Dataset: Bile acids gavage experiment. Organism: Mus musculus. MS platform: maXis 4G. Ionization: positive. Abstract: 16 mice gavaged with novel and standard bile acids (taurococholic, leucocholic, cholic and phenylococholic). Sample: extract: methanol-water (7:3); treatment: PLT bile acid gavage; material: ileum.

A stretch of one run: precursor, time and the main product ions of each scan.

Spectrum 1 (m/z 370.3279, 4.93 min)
93.076 | 5
117.074 | 4
131.088 | 5
153.029 | 4
171.113 | 5
187.142 | 5
188.152 | 5
198.184 | 9
200.200 | 35
215.178 | 6
216.194 | 19
241.122 | 5
254.894 | 5
370.329 | 100

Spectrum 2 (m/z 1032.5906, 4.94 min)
337.256 | 21
462.268 | 100
463.266 | 34
464.264 | 16
480.276 | 86
481.283 | 16
482.280 | 10
498.288 | 57
499.293 | 17
516.296 | 39
538.283 | 14
539.280 | 10
554.219 | 11
560.257 | 23

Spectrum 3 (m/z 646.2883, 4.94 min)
84.085 | 2
120.085 | 2
130.111 | 2
136.080 | 5
536.251 | 3
552.225 | 3
554.147 | 3
554.242 | 100
555.246 | 26
556.246 | 7
570.250 | 2
572.258 | 18
574.261 | 2
644.307 | 2

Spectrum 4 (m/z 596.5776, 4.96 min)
129.104 | 8
235.106 | 18
263.102 | 9
284.139 | 8
538.250 | 7
538.273 | 7
554.245 | 100
555.243 | 27
556.246 | 8
557.251 | 8
572.259 | 28
573.263 | 13
594.273 | 9
594.347 | 7

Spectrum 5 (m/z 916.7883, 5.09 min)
249.095 | 25
301.149 | 100
415.199 | 31
416.188 | 25
462.272 | 51
480.279 | 50
516.305 | 22
520.272 | 27
526.321 | 26
563.284 | 24
672.331 | 39
710.378 | 28
803.388 | 26
894.670 | 25

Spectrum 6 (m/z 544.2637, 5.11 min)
148.003 | 5
171.114 | 5
172.074 | 6
257.108 | 5
462.266 | 5
500.221 | 5
508.246 | 5
521.240 | 5
527.261 | 5
528.258 | 6
536.221 | 10
538.247 | 38
542.256 | 15
544.263 | 100

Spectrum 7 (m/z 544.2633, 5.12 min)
110.075 | 5
148.008 | 5
149.137 | 5
150.004 | 5
181.098 | 4
446.779 | 4
500.231 | 4
520.230 | 6
524.248 | 5
536.226 | 9
538.240 | 17
539.258 | 6
542.251 | 18
544.269 | 100

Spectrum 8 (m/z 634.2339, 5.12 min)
136.078 | 8
175.123 | 5
520.228 | 6
536.239 | 10
538.170 | 5
538.248 | 100
539.254 | 45
540.242 | 12
552.235 | 7
554.242 | 13
556.263 | 58
557.267 | 33
558.261 | 6
560.254 | 6

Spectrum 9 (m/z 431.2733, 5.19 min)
95.096 | 6
121.101 | 5
136.082 | 6
173.042 | 5
173.137 | 6
181.150 | 5
189.167 | 6
269.091 | 5
331.213 | 5
348.215 | 5
375.799 | 5
411.249 | 5
429.250 | 10
431.276 | 100

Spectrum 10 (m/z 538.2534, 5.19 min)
148.007 | 64
359.236 | 4
395.251 | 13
413.262 | 9
447.236 | 4
448.242 | 4
465.247 | 5
484.245 | 20
502.250 | 13
503.250 | 4
520.252 | 15
521.238 | 5
536.232 | 6
538.251 | 100

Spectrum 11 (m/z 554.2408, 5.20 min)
148.006 | 8
173.134 | 3
251.109 | 3
413.258 | 3
502.290 | 4
518.198 | 10
519.229 | 3
520.234 | 3
536.237 | 21
537.230 | 6
538.246 | 5
539.258 | 4
552.224 | 3
554.246 | 100

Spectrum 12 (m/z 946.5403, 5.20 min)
229.158 | 12
464.290 | 10
521.276 | 7
538.248 | 100
539.248 | 31
540.261 | 17
544.259 | 11
545.267 | 8
554.246 | 9
556.255 | 23
557.266 | 8
560.266 | 8
943.996 | 20
946.530 | 13

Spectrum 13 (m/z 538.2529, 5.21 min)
148.006 | 51
150.002 | 3
359.234 | 4
395.253 | 7
413.263 | 5
484.244 | 10
486.269 | 3
502.236 | 16
503.230 | 3
520.242 | 25
521.247 | 6
522.232 | 3
536.238 | 4
538.250 | 100

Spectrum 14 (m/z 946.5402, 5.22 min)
300.157 | 7
342.184 | 7
431.259 | 7
464.277 | 9
538.247 | 100
539.253 | 21
540.277 | 11
544.260 | 7
556.260 | 32
557.261 | 7
560.244 | 13
943.984 | 39
944.986 | 16
946.531 | 17

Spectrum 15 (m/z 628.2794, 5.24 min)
143.085 | 9
174.208 | 8
176.089 | 7
516.403 | 9
536.242 | 9
538.251 | 100
539.252 | 35
540.261 | 8
541.253 | 8
556.260 | 33
557.262 | 15
560.260 | 11
580.062 | 8
594.310 | 9

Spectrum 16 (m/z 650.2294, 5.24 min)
182.089 | 6
185.102 | 6
185.163 | 6
188.149 | 6
281.141 | 6
535.212 | 8
538.258 | 9
554.243 | 100
555.243 | 34
556.254 | 11
557.241 | 6
572.247 | 9
573.260 | 6
574.257 | 8

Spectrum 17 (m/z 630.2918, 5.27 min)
133.099 | 4
157.138 | 4
175.121 | 6
177.130 | 5
204.133 | 6
322.114 | 5
455.313 | 8
456.323 | 9
464.282 | 5
537.234 | 5
538.247 | 100
539.261 | 15
540.259 | 4
556.256 | 24

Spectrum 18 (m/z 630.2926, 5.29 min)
129.104 | 9
217.090 | 6
250.171 | 8
325.155 | 6
399.308 | 7
455.305 | 6
538.249 | 100
539.247 | 24
539.324 | 7
540.243 | 6
541.248 | 7
556.259 | 27
560.267 | 8
562.680 | 6

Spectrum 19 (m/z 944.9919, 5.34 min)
215.134 | 25
244.089 | 27
245.134 | 29
257.107 | 28
321.204 | 24
462.265 | 24
480.269 | 24
538.279 | 100
539.294 | 27
540.281 | 23
554.239 | 30
560.257 | 25
726.507 | 24
874.400 | 25

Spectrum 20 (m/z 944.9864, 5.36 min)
104.055 | 11
373.278 | 12
431.271 | 17
464.277 | 13
480.277 | 12
516.295 | 20
517.289 | 11
533.342 | 11
536.320 | 11
538.277 | 100
539.267 | 24
560.265 | 12
849.589 | 10
944.981 | 15

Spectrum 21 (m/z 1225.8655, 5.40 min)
355.262 | 9
356.265 | 2
373.272 | 36
374.275 | 9
391.283 | 5
781.560 | 2
782.565 | 1
799.571 | 11
800.574 | 6
801.576 | 1
817.581 | 100
818.585 | 50
819.587 | 14
820.593 | 2

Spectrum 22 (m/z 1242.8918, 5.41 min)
355.261 | 7
373.271 | 17
374.277 | 5
426.320 | 91
427.323 | 24
431.274 | 15
817.581 | 100
818.583 | 46
819.585 | 15
834.608 | 51
835.611 | 21
836.614 | 8
839.564 | 40
840.568 | 5

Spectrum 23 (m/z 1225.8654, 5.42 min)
355.261 | 28
356.268 | 4
373.272 | 92
374.277 | 16
375.279 | 3
391.286 | 10
392.287 | 4
781.578 | 4
799.565 | 15
800.581 | 8
817.581 | 100
818.585 | 64
819.590 | 15
820.597 | 5

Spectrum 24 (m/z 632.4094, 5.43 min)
337.255 | 6
355.265 | 100
356.265 | 25
357.268 | 6
373.273 | 37
374.277 | 7
389.270 | 7
431.275 | 24
447.248 | 7
465.255 | 22
483.260 | 9
538.259 | 15
539.261 | 6
556.263 | 7

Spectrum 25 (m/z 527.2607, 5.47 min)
84.088 | 4
118.094 | 3
119.090 | 3
150.003 | 3
159.094 | 3
185.136 | 3
355.270 | 11
431.225 | 4
431.275 | 100
432.279 | 29
447.246 | 3
449.288 | 4
465.256 | 3
466.245 | 4

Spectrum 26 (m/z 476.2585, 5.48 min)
109.106 | 5
147.121 | 5
161.134 | 9
237.163 | 7
337.253 | 6
355.264 | 100
356.270 | 24
357.273 | 6
373.264 | 7
432.291 | 5
447.237 | 41
448.244 | 13
465.255 | 60
466.262 | 22

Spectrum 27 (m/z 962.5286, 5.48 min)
130.050 | 8
215.142 | 8
462.263 | 7
518.236 | 6
538.237 | 6
538.281 | 31
539.279 | 12
554.245 | 100
555.249 | 23
556.243 | 12
560.254 | 8
572.270 | 9
576.064 | 6
910.870 | 9

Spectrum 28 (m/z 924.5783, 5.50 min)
462.273 | 5
463.268 | 6
473.273 | 4
480.277 | 8
481.275 | 5
482.296 | 2
498.286 | 10
516.265 | 3
516.307 | 12
517.288 | 3
554.234 | 2
921.912 | 3
922.012 | 100
923.017 | 24

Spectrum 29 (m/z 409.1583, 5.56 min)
95.091 | 10
107.088 | 12
113.003 | 5
121.108 | 9
141.099 | 5
145.103 | 7
175.115 | 5
192.070 | 6
195.145 | 5
289.103 | 8
338.208 | 6
339.223 | 8
357.283 | 5
409.162 | 100

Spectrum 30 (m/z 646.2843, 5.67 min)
86.104 | 11
143.082 | 7
169.138 | 6
187.146 | 6
201.087 | 8
215.138 | 12
242.147 | 7
272.121 | 6
471.300 | 7
484.279 | 6
554.244 | 100
555.256 | 14
556.246 | 6
572.249 | 17

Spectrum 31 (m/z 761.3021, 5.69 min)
93.076 | 3
184.076 | 5
258.138 | 3
269.223 | 2
299.139 | 100
300.143 | 14
313.155 | 3
475.171 | 38
476.165 | 7
477.172 | 3
526.764 | 3
538.270 | 3
555.235 | 2
583.246 | 3

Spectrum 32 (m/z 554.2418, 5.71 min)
120.081 | 3
148.006 | 3
229.161 | 2
242.151 | 2
319.243 | 3
338.250 | 3
413.255 | 2
484.251 | 5
500.235 | 3
502.246 | 2
502.294 | 3
518.224 | 3
536.230 | 11
554.243 | 100

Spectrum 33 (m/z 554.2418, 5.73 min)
120.086 | 9
133.104 | 7
151.076 | 7
166.089 | 29
211.145 | 6
213.166 | 7
227.179 | 7
248.127 | 5
319.243 | 7
337.252 | 24
413.262 | 7
502.327 | 8
536.229 | 13
554.245 | 100

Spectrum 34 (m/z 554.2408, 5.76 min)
148.004 | 12
151.079 | 10
166.088 | 10
175.078 | 4
191.106 | 7
209.131 | 7
227.143 | 5
273.075 | 5
337.253 | 7
338.252 | 4
484.252 | 5
518.223 | 4
536.232 | 21
554.244 | 100

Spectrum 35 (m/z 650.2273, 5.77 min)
129.108 | 5
159.075 | 5
185.090 | 4
226.078 | 5
365.960 | 4
383.116 | 4
472.323 | 5
493.407 | 5
508.196 | 6
541.255 | 4
554.243 | 100
555.245 | 23
556.244 | 18
572.257 | 6

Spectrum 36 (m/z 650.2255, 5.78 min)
337.229 | 7
338.232 | 7
345.142 | 4
473.318 | 3
500.045 | 3
510.250 | 3
554.111 | 4
554.181 | 5
554.244 | 100
555.247 | 32
556.255 | 8
557.237 | 4
572.260 | 12
592.561 | 4

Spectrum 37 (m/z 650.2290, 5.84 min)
179.115 | 5
187.004 | 5
191.079 | 6
217.137 | 6
227.159 | 6
340.995 | 7
408.143 | 5
471.342 | 7
536.229 | 7
554.244 | 100
555.251 | 41
556.253 | 14
558.241 | 5
572.274 | 9

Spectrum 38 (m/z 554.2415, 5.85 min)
120.084 | 3
148.006 | 9
159.126 | 3
166.090 | 3
299.141 | 3
484.239 | 4
500.212 | 4
501.222 | 3
502.217 | 3
502.267 | 4
518.221 | 6
536.236 | 18
537.234 | 6
554.247 | 100

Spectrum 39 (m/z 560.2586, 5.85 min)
97.993 | 7
223.102 | 7
239.045 | 7
241.158 | 7
256.059 | 8
372.147 | 8
448.207 | 7
522.261 | 7
524.246 | 7
526.287 | 9
527.301 | 7
554.239 | 7
558.237 | 12
560.258 | 100

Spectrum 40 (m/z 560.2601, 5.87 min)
86.102 | 7
102.060 | 6
130.111 | 7
136.073 | 6
142.939 | 12
179.070 | 6
184.077 | 9
243.038 | 5
353.005 | 6
378.252 | 5
456.809 | 6
524.241 | 12
526.300 | 8
560.262 | 100

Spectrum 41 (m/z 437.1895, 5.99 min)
88.033 | 3
91.064 | 3
133.100 | 4
135.122 | 3
144.094 | 3
198.958 | 3
242.900 | 3
256.986 | 3
273.185 | 3
284.880 | 3
303.121 | 10
354.824 | 3
369.272 | 3
437.191 | 100

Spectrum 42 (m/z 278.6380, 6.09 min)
95.088 | 17
104.112 | 20
112.995 | 12
125.002 | 15
133.104 | 12
149.015 | 15
162.945 | 18
184.073 | 100
190.965 | 23
198.965 | 12
216.978 | 45
228.979 | 33
240.104 | 15
244.023 | 13

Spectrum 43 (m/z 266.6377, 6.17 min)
86.102 | 11
104.111 | 34
131.004 | 22
149.013 | 16
154.946 | 13
162.949 | 19
167.025 | 11
172.954 | 16
184.074 | 100
190.966 | 35
198.969 | 13
216.982 | 34
228.980 | 19
258.043 | 17

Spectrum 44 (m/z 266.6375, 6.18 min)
104.111 | 67
112.995 | 21
125.004 | 23
131.005 | 8
136.933 | 12
149.017 | 16
162.946 | 11
163.020 | 8
172.955 | 14
184.074 | 100
190.962 | 36
198.967 | 30
216.979 | 38
228.977 | 22

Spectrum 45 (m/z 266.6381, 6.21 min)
104.111 | 57
112.994 | 15
125.003 | 30
131.005 | 20
136.934 | 14
149.013 | 29
167.023 | 13
184.073 | 100
190.964 | 44
192.955 | 14
198.972 | 19
210.968 | 14
216.976 | 30
217.981 | 12

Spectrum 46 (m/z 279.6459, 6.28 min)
86.102 | 10
104.112 | 20
125.003 | 28
131.005 | 6
149.014 | 8
162.951 | 7
172.955 | 8
181.027 | 19
184.074 | 100
190.964 | 13
216.978 | 19
228.978 | 7
240.100 | 24
258.042 | 6

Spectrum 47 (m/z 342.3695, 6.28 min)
97.105 | 2
172.948 | 3
174.949 | 3
179.098 | 3
184.078 | 4
184.208 | 9
185.212 | 7
186.221 | 16
187.221 | 4
194.918 | 3
200.202 | 4
202.217 | 20
282.149 | 3
342.372 | 100

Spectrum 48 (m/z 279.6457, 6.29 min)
86.101 | 11
104.111 | 24
112.995 | 8
125.003 | 62
149.016 | 10
172.955 | 7
181.028 | 24
184.074 | 100
185.078 | 10
190.963 | 22
198.968 | 16
216.979 | 33
228.980 | 12
240.099 | 37

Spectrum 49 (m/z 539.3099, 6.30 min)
86.103 | 4
104.111 | 10
146.983 | 80
164.994 | 3
184.075 | 13
240.099 | 15
337.272 | 46
338.277 | 6
359.256 | 10
473.195 | 3
483.247 | 100
484.248 | 9
502.248 | 2
539.308 | 3

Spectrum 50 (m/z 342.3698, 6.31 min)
74.934 | 2
155.988 | 2
171.031 | 2
184.067 | 2
184.207 | 13
185.201 | 2
186.222 | 33
187.225 | 7
191.105 | 2
202.218 | 19
203.223 | 6
210.969 | 3
280.923 | 2
342.371 | 100

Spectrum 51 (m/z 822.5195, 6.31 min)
104.112 | 14
125.003 | 3
146.984 | 10
181.079 | 4
184.078 | 18
230.111 | 3
337.281 | 3
338.271 | 4
483.245 | 49
484.251 | 8
504.305 | 3
542.319 | 100
543.324 | 15
544.346 | 6

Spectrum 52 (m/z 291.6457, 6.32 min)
86.100 | 16
104.111 | 15
125.003 | 27
131.002 | 12
172.951 | 14
181.026 | 21
184.074 | 100
185.081 | 21
190.965 | 26
198.967 | 26
216.979 | 54
228.978 | 12
240.100 | 47
258.039 | 12

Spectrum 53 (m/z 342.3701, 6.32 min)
91.060 | 4
102.928 | 4
105.113 | 4
125.001 | 5
184.072 | 3
184.208 | 17
186.224 | 42
187.227 | 4
200.199 | 8
202.217 | 37
203.218 | 6
216.984 | 3
324.138 | 4
342.370 | 100

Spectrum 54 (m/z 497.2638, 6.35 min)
104.110 | 4
120.970 | 3
145.999 | 4
164.009 | 3
184.074 | 16
195.004 | 3
337.272 | 17
338.274 | 2
439.221 | 16
455.180 | 4
457.230 | 100
458.236 | 6
473.197 | 35
474.201 | 6

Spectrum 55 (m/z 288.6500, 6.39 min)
86.101 | 13
104.111 | 16
112.996 | 11
125.006 | 20
131.004 | 11
184.074 | 100
190.964 | 20
214.939 | 28
216.980 | 12
228.976 | 11
231.929 | 10
240.101 | 20
256.002 | 18
258.035 | 9

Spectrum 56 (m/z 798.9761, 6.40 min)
86.102 | 10
104.111 | 100
184.078 | 12
507.260 | 7
520.343 | 82
521.343 | 16
539.805 | 7
542.268 | 11
542.320 | 81
543.329 | 20
544.337 | 28
545.339 | 15
566.325 | 22
798.975 | 8

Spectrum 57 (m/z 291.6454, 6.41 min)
104.112 | 47
112.996 | 12
125.004 | 17
131.005 | 13
136.935 | 12
149.016 | 13
172.954 | 16
180.959 | 8
184.074 | 100
190.964 | 24
198.968 | 14
216.977 | 33
228.980 | 14
240.103 | 10

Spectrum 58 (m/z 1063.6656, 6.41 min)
104.111 | 35
184.076 | 10
483.244 | 9
520.339 | 88
521.343 | 26
542.319 | 100
543.323 | 26
544.336 | 71
545.339 | 22
546.349 | 6
566.317 | 14
590.322 | 6
1061.659 | 14
1063.672 | 23

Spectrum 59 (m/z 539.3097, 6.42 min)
86.101 | 3
104.111 | 52
146.984 | 8
184.075 | 7
240.101 | 2
337.272 | 5
439.224 | 2
473.196 | 2
483.247 | 100
484.249 | 8
497.198 | 1
502.326 | 4
520.345 | 2
539.311 | 2

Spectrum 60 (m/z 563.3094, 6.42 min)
86.103 | 6
104.111 | 67
146.981 | 3
184.073 | 7
361.271 | 3
473.199 | 6
483.244 | 3
502.337 | 3
503.181 | 7
507.247 | 100
508.251 | 12
521.196 | 3
544.338 | 3
563.308 | 4

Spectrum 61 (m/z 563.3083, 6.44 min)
86.102 | 8
104.111 | 80
105.113 | 5
146.984 | 6
184.073 | 20
240.099 | 4
473.209 | 8
474.195 | 4
503.181 | 5
507.248 | 100
508.252 | 11
520.349 | 4
526.298 | 5
544.343 | 4

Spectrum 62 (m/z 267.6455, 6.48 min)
86.102 | 16
104.111 | 28
125.001 | 28
136.931 | 7
154.946 | 7
172.955 | 15
180.956 | 8
181.028 | 19
184.075 | 100
190.966 | 26
198.971 | 9
216.979 | 32
240.098 | 18
258.041 | 6

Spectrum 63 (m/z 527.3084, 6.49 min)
104.111 | 100
173.023 | 10
184.074 | 64
240.099 | 36
313.271 | 19
337.269 | 32
385.273 | 15
387.286 | 33
388.285 | 11
471.245 | 15
483.246 | 19
496.340 | 10
518.323 | 11
527.310 | 12

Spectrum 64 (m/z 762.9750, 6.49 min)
104.112 | 23
184.075 | 49
185.086 | 5
392.251 | 7
459.245 | 10
460.258 | 5
483.253 | 6
496.338 | 15
515.333 | 6
518.319 | 100
519.327 | 34
520.322 | 6
542.313 | 5
566.315 | 7

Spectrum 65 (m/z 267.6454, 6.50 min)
104.111 | 16
112.995 | 6
125.002 | 45
136.933 | 21
154.943 | 13
172.951 | 11
180.957 | 7
181.024 | 9
184.075 | 100
185.078 | 8
190.963 | 39
210.966 | 7
216.979 | 26
240.100 | 15

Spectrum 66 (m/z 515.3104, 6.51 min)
86.101 | 2
104.112 | 9
146.984 | 64
164.995 | 4
184.074 | 6
240.100 | 8
257.248 | 2
313.272 | 53
314.276 | 5
335.261 | 2
457.229 | 2
459.245 | 100
460.246 | 6
515.313 | 2

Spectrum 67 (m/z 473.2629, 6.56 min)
120.967 | 5
146.000 | 3
164.012 | 2
195.004 | 5
308.943 | 2
313.271 | 21
314.274 | 2
364.971 | 2
415.220 | 17
433.231 | 100
434.236 | 7
449.201 | 5
451.193 | 2
467.201 | 4

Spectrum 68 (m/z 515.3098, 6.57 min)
86.101 | 2
104.111 | 44
105.114 | 2
146.985 | 5
240.100 | 2
313.273 | 9
459.246 | 100
460.249 | 6
478.258 | 2
478.327 | 11
479.333 | 3
485.775 | 7
486.275 | 3
515.312 | 18

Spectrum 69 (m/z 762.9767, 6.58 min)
104.111 | 75
105.114 | 4
459.246 | 8
478.324 | 3
496.337 | 16
497.337 | 4
510.359 | 3
515.312 | 29
515.813 | 12
516.314 | 4
518.319 | 98
519.323 | 22
520.326 | 3
762.980 | 100

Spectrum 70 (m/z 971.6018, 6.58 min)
104.111 | 16
105.115 | 3
184.073 | 14
459.242 | 10
460.253 | 3
496.242 | 3
496.337 | 89
497.342 | 15
498.344 | 2
502.818 | 2
518.320 | 100
519.325 | 24
520.330 | 11
521.331 | 3

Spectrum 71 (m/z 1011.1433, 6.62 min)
104.111 | 17
459.248 | 2
496.338 | 32
497.341 | 10
498.342 | 4
502.289 | 2
518.319 | 100
519.325 | 18
520.330 | 5
544.322 | 2
546.349 | 3
599.430 | 2
991.661 | 2
1011.151 | 4

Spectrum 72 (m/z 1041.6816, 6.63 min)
104.111 | 42
184.074 | 15
459.246 | 9
496.338 | 100
497.341 | 29
518.319 | 78
519.321 | 24
522.357 | 5
544.335 | 27
545.333 | 7
546.351 | 54
547.357 | 21
1039.660 | 10
1041.686 | 24

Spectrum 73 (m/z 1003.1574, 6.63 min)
104.111 | 5
184.076 | 2
478.334 | 2
496.339 | 100
497.341 | 21
498.339 | 3
518.318 | 12
519.320 | 3
520.334 | 2
522.350 | 4
523.344 | 1
546.356 | 2
991.687 | 3
992.661 | 1

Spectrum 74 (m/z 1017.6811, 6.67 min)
104.111 | 51
184.074 | 58
459.242 | 14
496.337 | 95
497.341 | 23
518.318 | 100
519.323 | 41
520.328 | 9
522.352 | 46
523.359 | 26
544.333 | 12
1013.645 | 14
1014.660 | 14
1017.692 | 24

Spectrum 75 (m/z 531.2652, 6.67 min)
104.113 | 38
146.986 | 14
176.991 | 24
184.075 | 100
195.005 | 91
240.101 | 17
269.038 | 10
313.271 | 12
337.274 | 34
339.287 | 11
459.250 | 11
473.196 | 12
475.215 | 17
531.267 | 20

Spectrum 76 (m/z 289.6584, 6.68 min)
104.111 | 38
112.993 | 11
131.003 | 21
149.013 | 11
154.945 | 15
162.948 | 10
180.959 | 16
184.074 | 100
190.965 | 21
192.958 | 15
216.978 | 43
228.979 | 32
240.100 | 12
258.041 | 12

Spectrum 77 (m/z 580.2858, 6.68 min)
104.112 | 100
105.114 | 14
184.075 | 28
194.997 | 14
216.975 | 26
254.988 | 15
313.270 | 11
351.249 | 12
437.204 | 12
449.201 | 12
450.215 | 10
467.203 | 14
475.218 | 22
478.255 | 18

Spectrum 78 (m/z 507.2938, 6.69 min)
104.110 | 47
155.013 | 9
184.074 | 86
337.272 | 68
338.273 | 11
339.289 | 13
457.204 | 11
461.255 | 9
475.211 | 100
476.213 | 23
478.326 | 15
493.226 | 10
496.338 | 54
497.341 | 12

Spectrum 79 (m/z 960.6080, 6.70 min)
216.064 | 2
308.293 | 2
339.287 | 34
340.291 | 8
341.298 | 2
419.251 | 4
420.255 | 1
462.294 | 21
463.297 | 5
480.305 | 100
481.309 | 29
482.312 | 5

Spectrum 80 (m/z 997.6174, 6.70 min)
104.110 | 16
184.074 | 29
339.289 | 7
459.250 | 9
480.313 | 13
496.338 | 36
497.345 | 13
502.286 | 11
518.321 | 100
519.324 | 37
520.336 | 14
521.336 | 5
522.354 | 53
523.356 | 9

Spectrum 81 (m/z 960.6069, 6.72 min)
104.112 | 7
184.075 | 7
339.288 | 31
340.292 | 11
419.252 | 6
462.294 | 21
480.306 | 100
481.310 | 25
482.308 | 8
518.318 | 4
522.353 | 37
523.354 | 13
524.355 | 3
544.336 | 6

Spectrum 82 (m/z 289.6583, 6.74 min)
104.112 | 14
125.004 | 22
149.015 | 11
180.957 | 15
184.075 | 100
190.963 | 14
198.967 | 24
214.943 | 15
216.979 | 23
228.979 | 19
240.098 | 41
252.956 | 12
256.004 | 32
274.016 | 13

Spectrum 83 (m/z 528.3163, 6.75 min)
104.110 | 100
105.113 | 11
184.075 | 32
185.080 | 9
186.079 | 10
240.096 | 7
337.274 | 10
339.295 | 9
340.295 | 11
341.299 | 9
478.325 | 15
504.344 | 13
522.346 | 13
525.362 | 17

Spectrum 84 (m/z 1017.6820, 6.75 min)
104.112 | 22
184.074 | 15
496.339 | 95
497.340 | 23
498.347 | 5
518.319 | 2
519.320 | 3
522.354 | 100
523.357 | 26
524.360 | 3
544.335 | 22
545.346 | 6
599.438 | 5
1017.688 | 32

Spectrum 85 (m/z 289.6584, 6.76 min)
104.111 | 39
125.003 | 11
131.007 | 12
149.016 | 13
181.030 | 11
184.076 | 100
214.940 | 20
216.982 | 15
228.978 | 10
237.992 | 13
240.100 | 12
256.003 | 26
270.969 | 11
274.016 | 12

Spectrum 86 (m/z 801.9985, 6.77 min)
104.111 | 83
184.073 | 9
485.261 | 14
496.333 | 7
502.286 | 10
502.328 | 5
504.326 | 5
518.316 | 7
522.356 | 18
523.361 | 11
544.335 | 100
545.338 | 24
546.344 | 5
802.003 | 7

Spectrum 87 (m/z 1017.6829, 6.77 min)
104.110 | 32
184.074 | 24
496.339 | 76
497.344 | 19
498.340 | 6
518.325 | 10
522.265 | 4
522.353 | 100
523.357 | 29
524.365 | 5
544.337 | 30
545.331 | 7
599.439 | 7
1017.688 | 26

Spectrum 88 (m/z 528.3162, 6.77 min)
104.111 | 100
105.115 | 15
184.075 | 67
185.078 | 16
186.081 | 13
195.005 | 19
313.275 | 17
337.274 | 25
339.286 | 13
340.291 | 33
341.303 | 21
389.299 | 22
459.245 | 18
525.370 | 13

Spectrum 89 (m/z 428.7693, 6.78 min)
104.112 | 33
167.051 | 12
184.075 | 100
224.102 | 14
228.977 | 22
240.099 | 62
290.164 | 14
296.050 | 22
321.208 | 13
335.188 | 19
339.220 | 37
340.226 | 22
353.197 | 22
357.231 | 15

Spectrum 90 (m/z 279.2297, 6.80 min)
79.061 | 16
86.102 | 22
91.059 | 23
93.075 | 19
95.090 | 44
104.111 | 32
125.004 | 25
131.088 | 18
136.933 | 23
154.945 | 18
172.953 | 45
184.076 | 35
190.965 | 100
216.980 | 33

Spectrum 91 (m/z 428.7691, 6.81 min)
102.092 | 18
104.110 | 94
184.075 | 90
228.976 | 29
240.102 | 100
244.031 | 23
273.009 | 24
314.065 | 25
335.191 | 31
339.216 | 58
340.221 | 28
353.199 | 22
354.194 | 26
426.204 | 28
